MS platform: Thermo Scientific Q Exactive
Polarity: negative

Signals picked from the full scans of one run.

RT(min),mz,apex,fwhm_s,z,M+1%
2.78,433.306,2.5e5,2,-,-
2.78,258.116,1.8e5,2,-,-
2.78,124.991,1.7e5,2,-,-
2.79,183.066,6.8e5,11,-,-
2.79,371.280,6.7e5,5,-,-
2.79,255.105,4.3e5,3,-,-
2.79,299.044,2.9e5,4,-,-
2.79,298.246,2.4e5,6,-,-
2.79,139.076,1.9e5,1,-,-
2.79,417.586,6.2e5,3,1,35
2.79,407.257,4.7e5,4,-,-
2.79,188.075,4.0e5,5,-,-
2.79,611.524,3.1e5,6,-,-
2.79,264.008,2.7e5,3,-,-
2.79,255.359,2.1e5,3,-,-
2.79,409.254,2.0e5,2,-,-
2.79,377.272,1.6e5,5,-,-
2.80,451.305,7.9e5,5,1,31
2.80,403.190,3.3e5,5,-,-
2.80,305.240,1.5e5,2,-,-
2.80,297.243,8.9e5,5,-,-
2.80,453.203,8.4e5,5,1,28
2.80,393.300,3.0e5,7,-,-
2.80,503.207,2.8e5,4,-,-
2.80,154.014,2.8e5,8,-,-
2.80,315.057,2.7e5,5,-,-
2.80,451.169,2.4e5,4,-,-
2.80,347.243,2.1e5,6,-,-
2.80,349.166,2.1e5,2,-,-
2.80,361.482,2.0e5,3,-,-
2.80,201.113,1.7e5,2,-,-
2.80,351.145,1.4e5,2,-,-
2.81,493.122,6.0e5,4,-,-
2.81,135.971,4.1e5,33,-,-
2.81,298.046,3.8e5,4,-,-
2.81,479.338,2.5e5,6,-,-
2.81,459.368,1.6e5,4,-,-
2.81,335.222,1.4e5,4,-,-
2.81,129.092,6.7e5,6,-,-
2.81,279.614,2.7e5,6,-,-
2.81,199.134,2.4e5,4,-,-
2.81,411.114,2.0e5,4,-,-
2.81,409.115,1.9e5,3,-,-
2.81,172.957,1.7e5,10,-,-
2.81,285.206,1.7e5,3,-,-
2.81,365.196,1.6e5,2,-,-
2.81,377.283,1.5e5,3,-,-
2.81,428.337,1.5e5,5,-,-
2.81,393.045,1.5e5,2,-,-
2.81,550.244,1.4e5,2,-,-
2.81,120.016,1.4e5,2,-,-
2.82,449.174,6.4e5,5,1,28
2.82,495.119,5.4e5,5,1,32
2.82,743.472,3.5e5,4,1,47
2.82,78.941,3.0e5,3,-,-
2.82,335.151,2.4e5,9,-,-
2.82,260.034,2.2e5,4,-,-
2.82,361.042,2.1e5,5,-,-
2.82,287.611,1.9e5,1,-,-
2.82,457.186,1.8e5,4,-,-
2.82,225.007,1.7e5,4,-,-
2.82,771.504,1.7e5,3,-,-
2.82,165.055,1.7e5,7,-,-
2.82,337.215,1.5e5,4,-,-
2.82,279.123,7.9e5,5,1,20
2.82,468.159,2.2e5,9,-,-
2.82,448.065,2.2e5,4,-,-
2.82,307.264,2.1e5,9,-,-
2.82,133.066,1.8e5,2,-,-
2.82,472.885,1.8e5,3,-,-
2.82,803.494,1.8e5,2,-,-
2.82,519.202,1.8e5,4,-,-
2.82,283.155,1.7e5,8,-,-
2.82,217.011,1.7e5,2,-,-
2.82,415.138,1.5e5,3,-,-
2.82,255.160,1.4e5,2,-,-
2.82,136.991,1.2e5,6,-,-
2.82,132.045,1.1e5,6,-,-
2.83,585.509,8.6e5,10,-,-
2.83,267.090,4.6e5,26,-,-
2.83,417.042,4.5e5,4,-,-
2.83,568.172,3.1e5,3,1,45
2.83,254.881,2.1e5,2,-,-
2.83,473.542,1.8e5,4,-,-
2.83,610.512,1.6e5,4,-,-
2.83,419.243,1.3e5,3,-,-
2.83,695.311,1.3e5,2,-,-
2.84,333.228,8.9e5,5,1,26
2.84,373.045,8.7e5,7,1,30
2.84,459.201,2.4e5,4,-,-
2.84,494.126,2.1e5,3,-,-
2.84,472.893,1.7e5,3,-,-
2.84,113.024,1.7e5,6,-,-
2.84,486.231,1.6e5,6,-,-
2.84,476.191,1.5e5,3,-,-
2.84,455.316,1.4e5,4,-,-
2.84,301.129,1.3e5,8,-,-
2.84,429.284,1.3e5,5,-,-
2.84,403.269,8.0e5,6,1,26
2.84,461.347,4.8e5,4,1,32
2.84,299.259,3.5e5,5,-,-
2.84,116.050,2.6e5,4,-,-
2.84,409.271,2.3e5,3,-,-
2.84,361.477,2.0e5,6,-,-
2.84,145.050,1.8e5,3,-,-
2.84,327.181,1.8e5,15,-,-
2.84,252.884,1.6e5,2,-,-
2.84,195.139,1.5e5,2,-,-
2.84,119.976,1.3e5,2,-,-
2.84,301.015,1.3e5,5,-,-
2.84,404.299,1.3e5,3,-,-
2.84,300.987,1.3e5,7,-,-
2.84,327.254,1.2e5,6,-,-
2.84,239.013,1.1e5,4,-,-
2.85,313.119,8.9e5,6,1,17
2.85,465.104,3.7e5,4,-,-
2.85,570.170,3.7e5,2,-,-
2.85,175.024,3.3e5,5,-,-
2.85,227.129,2.8e5,7,-,-
2.85,239.128,2.0e5,5,-,-
2.85,549.078,1.5e5,3,-,-
2.85,395.043,1.3e5,3,-,-
2.85,478.226,5.4e5,5,1,33
2.85,467.102,4.5e5,3,1,23
2.85,453.221,4.4e5,4,1,37
2.85,136.040,1.9e5,7,-,-
2.85,577.374,1.7e5,12,-,-
2.85,155.071,1.6e5,14,-,-
2.85,385.178,1.6e5,5,-,-
2.85,547.080,1.6e5,3,-,-
2.85,215.165,1.5e5,4,-,-
2.85,118.030,1.5e5,6,-,-
2.85,127.040,1.5e5,19,-,-
2.85,155.107,1.5e5,10,-,-
2.85,421.155,1.4e5,4,-,-
2.85,108.021,1.3e5,4,-,-
2.86,162.056,4.5e5,4,-,-
2.86,533.217,3.3e5,3,1,31
2.86,373.296,3.0e5,5,-,-
2.86,223.097,1.6e5,6,-,-
2.86,95.980,1.6e5,7,-,-
2.86,302.220,1.3e5,8,-,-
2.86,449.219,1.2e5,5,-,-
2.86,131.071,1.1e5,13,-,-
2.86,174.059,4.5e5,5,-,-
2.86,264.625,1.6e5,4,-,-
2.86,90.019,1.4e5,7,-,-
2.86,269.212,1.2e5,7,-,-
2.86,244.137,1.1e5,13,-,-
2.87,100.004,3.2e5,8,-,-
2.87,178.844,2.2e5,7,-,-
2.87,209.118,1.2e5,8,-,-
2.87,255.009,3.5e5,4,-,-
2.87,492.279,2.6e5,6,-,-
2.87,193.123,1.2e5,8,-,-
2.87,100.933,1.1e5,14,-,-
2.87,343.131,1.1e5,5,-,-
2.88,215.014,2.4e5,12,-,-
2.88,149.060,1.8e5,7,-,-
2.88,436.291,1.4e5,5,-,-
2.88,281.139,1.2e5,9,-,-
2.88,315.145,1.1e5,7,-,-
2.88,490.263,5.9e5,7,1,30
2.88,159.064,3.3e5,12,-,-
2.88,76.970,2.8e5,11,-,-
2.88,448.174,1.9e5,4,-,-
2.88,463.234,1.6e5,6,-,-
2.88,169.087,1.6e5,15,-,-
2.88,112.985,1.4e5,14,-,-
2.88,226.065,1.2e5,4,-,-
2.89,460.216,5.8e5,7,1,27
2.89,464.247,3.6e5,8,1,35
2.89,135.045,3.6e5,11,-,-
2.89,436.140,3.1e5,5,1,32
2.89,140.919,2.8e5,8,-,-
2.89,462.254,2.5e5,5,-,-
2.89,185.118,2.3e5,5,-,-
2.89,682.380,1.2e5,5,-,-
2.89,923.503,4.7e5,5,-,-
2.89,166.040,4.5e5,4,-,-
2.89,448.216,3.3e5,6,-,-
2.89,313.238,2.9e5,6,-,-
2.89,180.842,2.3e5,7,-,-
2.89,241.108,1.4e5,9,-,-
2.89,466.263,1.3e5,6,-,-
2.89,925.513,1.1e5,4,-,-
2.89,213.113,1.1e5,8,-,-
2.90,149.009,5.7e5,5,-,-
2.90,226.060,2.8e5,4,-,-
2.90,574.268,2.4e5,5,-,-
2.90,514.666,2.4e5,3,-,-
2.90,227.059,1.7e5,4,-,-
2.90,140.035,1.6e5,8,-,-
2.90,173.118,1.4e5,5,-,-
2.90,113.061,1.3e5,7,-,-
2.90,309.280,1.2e5,9,-,-
2.90,467.155,9.3e5,9,-,-
2.90,171.102,5.3e5,9,-,-
2.90,405.285,5.1e5,5,1,23
2.90,221.104,1.6e5,9,-,-
2.90,187.097,1.5e5,6,-,-
2.90,157.087,1.5e5,9,-,-
2.90,203.092,1.3e5,6,-,-
2.90,160.040,1.2e5,7,-,-
2.90,271.227,1.1e5,8,-,-
2.90,448.240,1.1e5,3,-,-
2.91,491.358,7.6e5,4,1,33
2.91,462.231,3.8e5,8,-,-
2.91,513.911,3.7e5,4,1,29
2.91,351.218,2.8e5,10,-,-
2.91,681.376,2.5e5,6,-,-
2.91,924.507,2.2e5,5,-,-
2.91,408.964,1.8e5,3,-,-
2.91,704.295,1.5e5,4,-,-
2.91,447.205,1.4e5,6,-,-
2.91,199.097,1.3e5,8,-,-
2.91,431.337,1.2e5,4,-,-
2.91,462.196,1.1e5,6,-,-
2.91,142.917,3.4e5,7,-,-
2.91,514.648,3.3e5,2,-,-
2.91,157.050,1.7e5,11,-,-
2.91,333.207,1.6e5,4,-,-
2.91,410.962,1.5e5,3,-,-
2.91,287.150,1.3e5,7,-,-
2.91,503.337,1.3e5,6,-,-
2.92,270.617,3.3e5,6,2,38
2.92,151.040,2.8e5,12,-,-
2.92,272.127,1.4e5,4,-,-
2.92,241.039,5.5e5,4,-,-
2.92,147.066,4.2e5,17,-,-
2.92,209.045,3.7e5,4,-,-
2.92,211.097,1.8e5,7,-,-
2.92,242.038,1.1e5,2,-,-
2.93,461.311,1.6e5,5,-,-
2.93,485.230,1.3e5,3,-,-
2.93,269.139,1.2e5,9,-,-
2.93,97.066,1.1e5,8,-,-
2.93,479.373,5.8e5,4,1,32
2.93,260.104,3.9e5,5,1,15
2.93,483.232,1.6e5,3,-,-
2.93,297.170,1.3e5,15,-,-
2.94,271.625,3.1e5,9,-,-
2.94,127.076,1.3e5,17,-,-
2.94,492.124,1.3e5,3,-,-
2.94,206.082,3.4e5,6,-,-
2.95,436.216,3.2e5,6,1,28
2.95,389.039,1.8e5,4,-,-
2.95,434.200,1.6e5,6,-,-
2.95,513.901,1.5e5,4,-,-
2.95,325.166,1.2e5,13,-,-
2.95,467.315,1.2e5,4,-,-
2.95,311.222,1.1e5,4,-,-
2.96,439.283,8.6e5,4,-,-
2.96,365.015,1.8e5,4,-,-
2.96,277.015,1.7e5,4,-,-
2.97,136.891,6.6e5,3,-,-
2.97,412.216,5.9e5,5,-,-
2.97,166.062,2.7e5,6,-,-
2.97,135.894,2.4e5,3,-,-
2.97,504.242,1.8e5,5,-,-
2.97,457.007,1.6e5,3,-,-
2.97,408.185,4.2e5,4,1,23
2.97,459.005,1.6e5,3,-,-
2.97,132.900,1.1e5,4,-,-
2.98,441.279,2.8e5,4,-,-
2.98,413.057,2.4e5,9,-,-
2.98,440.286,2.1e5,4,-,-
2.98,228.044,1.3e5,4,-,-
2.98,194.057,2.8e5,4,-,-
2.98,415.054,1.2e5,9,-,-
2.98,401.040,1.1e5,3,-,-
2.99,353.013,4.4e5,4,1,28
2.99,384.185,2.3e5,5,-,-
2.99,377.081,1.8e5,9,-,-
2.99,200.050,1.6e5,10,-,-
2.99,339.210,1.2e5,6,-,-
2.99,376.995,1.1e5,3,-,-
2.99,299.026,6.2e5,6,-,-
2.99,160.043,2.3e5,6,-,-
2.99,400.180,2.2e5,5,-,-
2.99,337.215,1.7e5,7,-,-
2.99,305.160,1.7e5,6,-,-
2.99,413.219,1.6e5,4,-,-
2.99,99.045,1.6e5,16,-,-
2.99,300.025,1.5e5,4,-,-
2.99,255.114,1.5e5,9,-,-
2.99,461.181,1.2e5,5,-,-
3.00,331.142,5.0e5,4,2,38
3.00,511.703,1.7e5,4,2,56
3.00,342.134,1.2e5,4,-,-
3.00,319.027,1.2e5,13,-,-
3.00,451.213,2.8e5,4,-,-
3.00,440.162,2.0e5,4,-,-
3.00,399.679,1.8e5,4,-,-
3.00,185.082,1.6e5,19,-,-
3.00,245.093,1.6e5,6,-,-
3.00,275.045,1.5e5,14,-,-
3.00,278.153,1.3e5,4,-,-
3.00,255.103,1.2e5,7,-,-
3.00,482.258,1.1e5,5,-,-
3.00,271.191,1.1e5,4,-,-
3.01,422.162,8.2e5,5,1,25
3.01,643.288,5.7e5,6,-,-
3.01,427.169,4.5e5,5,1,23
3.01,192.049,2.7e5,7,-,-
3.01,289.101,2.4e5,8,-,-
3.01,367.213,2.3e5,5,-,-
3.01,525.664,2.2e5,6,2,61
3.01,354.134,2.1e5,4,-,-
3.01,474.147,2.0e5,4,-,-
3.01,299.186,1.7e5,6,-,-
3.01,231.123,1.7e5,4,-,-
3.01,514.671,1.3e5,2,-,-
3.01,951.543,1.2e5,6,-,-
3.01,201.077,1.1e5,18,-,-
3.01,285.207,4.6e5,4,1,23
3.01,723.401,1.9e5,5,-,-
3.01,454.111,1.8e5,5,-,-
3.01,557.355,1.6e5,4,-,-
3.01,537.664,1.6e5,4,2,49
3.01,864.574,1.6e5,7,-,-
3.01,596.392,1.2e5,4,-,-
3.02,87.045,3.1e5,90,-,-
3.02,457.235,2.2e5,6,-,-
3.02,317.161,2.1e5,8,-,-
3.02,406.422,1.5e5,3,-,-
3.02,344.149,1.1e5,3,-,-
3.03,528.309,5.4e5,6,1,30
3.03,498.264,3.7e5,7,1,28
3.03,597.304,3.3e5,4,1,26
3.03,540.330,3.0e5,4,-,-
3.03,645.304,2.5e5,6,-,-
3.03,433.235,2.5e5,7,-,-
3.03,178.051,2.4e5,7,-,-
3.03,663.291,2.3e5,5,1,39
3.03,552.330,2.1e5,4,-,-
3.03,190.051,1.9e5,5,-,-
3.03,489.238,1.8e5,4,-,-
3.03,840.575,1.6e5,6,-,-
3.03,369.228,1.6e5,4,-,-
3.03,581.323,1.5e5,6,-,-
3.03,695.370,1.4e5,5,-,-
3.03,553.932,1.4e5,4,-,-
3.03,601.876,1.3e5,3,-,-
3.03,458.349,1.3e5,6,-,-
3.03,576.330,1.2e5,4,-,-
3.03,661.275,8.0e5,5,1,31
3.03,478.294,7.8e5,5,1,30
3.03,632.300,7.7e5,7,1,34
3.03,524.298,6.7e5,6,1,33
3.03,595.288,6.4e5,6,1,34
3.03,568.361,4.8e5,5,1,38
3.03,257.176,4.0e5,4,-,-
3.03,634.316,3.7e5,5,1,30
3.03,571.288,3.6e5,4,1,30
3.03,508.341,3.4e5,6,1,32
3.03,544.316,2.6e5,6,1,40
3.03,405.907,2.5e5,10,-,-
3.03,85.029,2.4e5,7,-,-
3.03,608.300,2.3e5,7,-,-
3.03,606.378,2.0e5,4,-,-
3.03,485.091,1.9e5,6,-,-
3.03,644.292,1.9e5,6,-,-
3.03,628.325,1.9e5,4,1,47
3.03,231.077,1.8e5,8,-,-
3.03,933.532,1.8e5,4,-,-
3.03,99.008,1.7e5,4,-,-
3.03,481.235,1.7e5,5,-,-
3.03,618.341,1.6e5,4,-,-
3.03,570.341,1.6e5,4,-,-
3.03,243.160,1.5e5,5,-,-
3.03,588.330,1.5e5,6,-,-
3.03,340.174,1.5e5,5,-,-
3.03,606.284,1.4e5,6,-,-
3.03,524.656,1.4e5,7,2,67
3.03,680.413,1.4e5,4,-,-
3.03,525.215,1.3e5,6,-,-
3.03,636.331,1.2e5,5,-,-
3.03,610.316,1.2e5,5,-,-
3.03,502.293,1.1e5,4,-,-
3.03,608.392,1.1e5,4,-,-
3.03,681.355,1.1e5,5,-,-
3.03,241.030,1.1e5,8,-,-
3.04,159.056,9.1e5,7,-,-
3.04,604.322,8.7e5,5,1,42
3.04,464.301,8.2e5,12,1,31
3.04,544.267,8.0e5,6,1,32
3.04,172.098,7.1e5,5,-,-
3.04,204.066,6.3e5,8,-,-
3.04,584.356,5.4e5,5,1,27
3.04,620.335,5.0e5,5,1,37
3.04,462.286,3.6e5,7,1,31
3.04,504.310,3.2e5,6,1,30
3.04,901.498,3.1e5,5,1,53
3.04,409.235,2.8e5,5,-,-
3.04,496.267,2.2e5,4,-,-
3.04,697.355,2.1e5,4,-,-
3.04,929.528,2.0e5,4,-,-
3.04,949.495,2.0e5,4,1,58
3.04,158.082,1.9e5,7,-,-
